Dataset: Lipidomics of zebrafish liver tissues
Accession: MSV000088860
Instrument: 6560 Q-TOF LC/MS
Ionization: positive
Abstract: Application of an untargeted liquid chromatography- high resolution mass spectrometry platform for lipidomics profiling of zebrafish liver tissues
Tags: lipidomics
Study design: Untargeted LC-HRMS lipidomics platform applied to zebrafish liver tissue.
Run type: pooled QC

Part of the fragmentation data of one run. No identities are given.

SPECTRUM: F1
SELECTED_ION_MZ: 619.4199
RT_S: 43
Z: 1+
302.9688   8% / 364.1274   10% / 372.9613   9% / 379.9838   7% / 533.9867   15% / 538.1069   5% /
619.4117   100%

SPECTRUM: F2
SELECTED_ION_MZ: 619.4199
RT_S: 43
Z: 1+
365.1046   17% / 374.0540   4% / 521.2549   7% / 529.1537   6% / 538.0085   12% / 559.1508   9% /
559.2037   16% / 619.4135   100%

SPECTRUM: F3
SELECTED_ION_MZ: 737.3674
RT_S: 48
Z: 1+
89.0589   13% / 112.8964   5% / 208.0125   9% / 514.2488   14% / 658.9547   4% / 679.5085   10% /
720.4081   13% / 737.3630   100%

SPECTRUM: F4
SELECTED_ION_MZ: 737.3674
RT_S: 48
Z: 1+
139.9143   6% / 556.2505   15% / 620.0927   5% / 718.7345   4% / 720.4020   9% / 737.3646   100%

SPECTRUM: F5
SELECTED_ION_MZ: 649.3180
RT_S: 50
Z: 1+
111.0416   28% / 133.0850   19% / 134.0885   12% / 136.9374   14% / 195.1197   17% / 239.1458   9% /
306.1621   7% / 373.1808   8% / 457.1974   6% / 507.2821   20% / 523.7974   3% / 632.3563   17% /
632.7117   10% / 649.3124   100%

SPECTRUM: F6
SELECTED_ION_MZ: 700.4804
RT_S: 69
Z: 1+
140.0638   25% / 225.1192   25% / 225.1491   100% / 331.1909   20% / 455.3220   35% / 618.9003   30% /
618.9518   32% / 665.4183   42%

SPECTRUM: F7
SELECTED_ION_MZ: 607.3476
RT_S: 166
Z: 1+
243.1564   36% / 259.0848   18% / 507.2502   55% / 558.9919   21% / 598.8258   22% / 607.3417   100%

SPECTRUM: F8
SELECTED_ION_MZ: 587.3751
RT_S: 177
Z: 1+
89.0576   10% / 90.0642   10% / 105.0691   100% / 133.0832   9% / 177.1058   5% / 227.0849   9% /
244.1597   10% / 251.1397   7% / 309.1789   7% / 357.1435   5% / 358.2045   9% / 406.2599   8% /
407.2220   10% / 475.2903   11% / 553.3401   8% / 579.3600   7%

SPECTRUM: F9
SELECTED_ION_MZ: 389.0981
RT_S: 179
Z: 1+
388.3911   20% / 389.0945   23% / 389.3171   16% / 389.3986   100%

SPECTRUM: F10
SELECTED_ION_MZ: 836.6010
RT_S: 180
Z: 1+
133.0829   11% / 159.0984   7% / 163.1088   8% / 651.5514   15% / 739.4982   21% / 787.7446   15% /
802.4952   8% / 819.5678   5% / 836.5898   100%

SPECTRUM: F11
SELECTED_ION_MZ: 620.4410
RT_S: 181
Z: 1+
87.0423   55% / 105.0687   14% / 199.1274   21% / 273.1601   6% / 303.2231   11% / 321.2455   53% /
322.2344   38% / 325.2229   10% / 353.2350   4% / 389.0869   11% / 585.4065   10% / 603.4107   100% /
604.4108   6% / 620.4320   42%

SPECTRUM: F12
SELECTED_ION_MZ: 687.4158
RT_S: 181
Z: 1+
117.0906   13% / 133.0821   8% / 151.1473   15% / 294.1547   4% / 373.1243   16% / 373.2311   4% /
375.1211   5% / 407.2392   3% / 583.4452   3% / 606.4216   5% / 687.4077   100%

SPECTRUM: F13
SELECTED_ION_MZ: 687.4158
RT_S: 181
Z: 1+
199.1274   10% / 315.2625   6% / 373.1232   5% / 375.1222   8% / 605.4189   6% / 671.4891   6% /
687.4097   100%

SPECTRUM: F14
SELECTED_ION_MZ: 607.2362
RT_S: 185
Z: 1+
89.0595   13% / 159.0798   11% / 351.0815   9% / 509.1658   4% / 525.2491   12% / 607.2297   100%

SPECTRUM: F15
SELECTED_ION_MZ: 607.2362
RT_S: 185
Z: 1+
89.0610   27% / 155.0116   19% / 341.9285   8% / 381.3128   11% / 387.1338   10% / 439.3100   9% /
483.1775   5% / 607.2315   100%

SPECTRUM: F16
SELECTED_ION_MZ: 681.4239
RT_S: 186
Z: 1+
89.0605   33% / 113.0594   5% / 126.0223   7% / 255.2326   18% / 388.1407   5% / 545.0402   11% /
643.3674   11% / 663.4521   17% / 681.4153   100%

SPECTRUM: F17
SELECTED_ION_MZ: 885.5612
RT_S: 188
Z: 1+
161.1172   11% / 655.4436   15% / 832.4882   11% / 885.5497   100%

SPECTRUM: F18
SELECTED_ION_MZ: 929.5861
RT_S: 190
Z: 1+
313.1492   5% / 431.1653   10% / 432.2701   9% / 671.6313   10% / 849.6357   12% / 921.0483   6% /
929.5723   100%

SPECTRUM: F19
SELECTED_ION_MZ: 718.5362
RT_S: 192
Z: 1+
133.0833   5% / 254.1990   6% / 353.2117   3% / 371.1662   5% / 377.1563   2% / 442.2681   8% /
447.2820   4% / 503.2897   4% / 603.5291   6% / 683.4910   3% / 701.4960   11% / 709.9119   5% /
718.5268   100%

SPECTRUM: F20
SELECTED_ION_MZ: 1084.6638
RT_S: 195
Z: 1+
131.0827   9% / 133.0856   8% / 395.2196   8% / 477.2766   20% / 591.3216   10% / 708.4849   9% /
987.6155   15% / 1084.6537   100%

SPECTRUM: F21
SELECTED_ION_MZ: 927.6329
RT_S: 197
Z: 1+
548.2855   7% / 733.2945   4% / 848.6413   10% / 927.6215   100%

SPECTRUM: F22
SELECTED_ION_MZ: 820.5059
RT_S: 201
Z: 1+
89.0587   27% / 90.0612   22% / 258.2479   9% / 329.1899   5% / 355.0643   5% / 373.2124   2% /
657.1393   1% / 699.4059   10% / 700.4067   10% / 723.4471   12% / 725.4106   10% / 760.6994   4% /
803.4599   3% / 804.5643   6% / 820.4997   100%

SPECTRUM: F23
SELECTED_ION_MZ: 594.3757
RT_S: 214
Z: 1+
104.1067   58% / 184.0730   100% / 201.1386   15% / 425.3304   12% / 431.3187   6% / 468.3791   15% /
475.2105   25% / 478.2578   18% / 518.3267   11% / 594.3773   82%

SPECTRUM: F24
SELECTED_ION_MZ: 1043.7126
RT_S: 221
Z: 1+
184.0708   7% / 459.2379   3% / 518.3206   3% / 522.3577   18% / 523.3618   14% / 523.7504   4% /
535.2926   3% / 544.3309   5% / 685.3846   5% / 950.4916   4% / 1015.6654   5% / 1043.7006   100%

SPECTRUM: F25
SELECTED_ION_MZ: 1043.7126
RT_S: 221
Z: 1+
86.0962   6% / 184.0748   3% / 492.2446   21% / 518.3206   10% / 522.3502   15% / 523.3557   4% /
534.2966   12% / 535.3018   10% / 537.3777   6% / 552.3796   4% / 1040.6688   9% / 1043.7008   100%

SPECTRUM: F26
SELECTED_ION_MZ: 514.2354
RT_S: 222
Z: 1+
133.0843   68% / 453.1720   100%

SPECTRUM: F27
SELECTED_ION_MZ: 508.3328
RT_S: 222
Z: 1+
120.9660   8% / 176.9889   4% / 195.0006   5% / 346.3352   8% / 448.2808   15% / 465.2852   10% /
466.2923   100%

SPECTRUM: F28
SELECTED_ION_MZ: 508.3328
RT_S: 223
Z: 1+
109.0997   12% / 209.1138   18% / 346.3310   7% / 447.2764   14% / 448.2788   17% / 465.2863   38% /
466.2901   100% / 508.3325   40%

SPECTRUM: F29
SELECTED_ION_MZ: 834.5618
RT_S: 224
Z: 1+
441.2712   55% / 635.3812   89% / 701.5480   77% / 702.5464   51% / 719.5681   11% / 754.6006   100% /
755.5963   61% / 817.5735   66%

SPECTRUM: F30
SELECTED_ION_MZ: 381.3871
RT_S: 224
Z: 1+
73.0640   16% / 354.0936   12% / 381.3815   100%
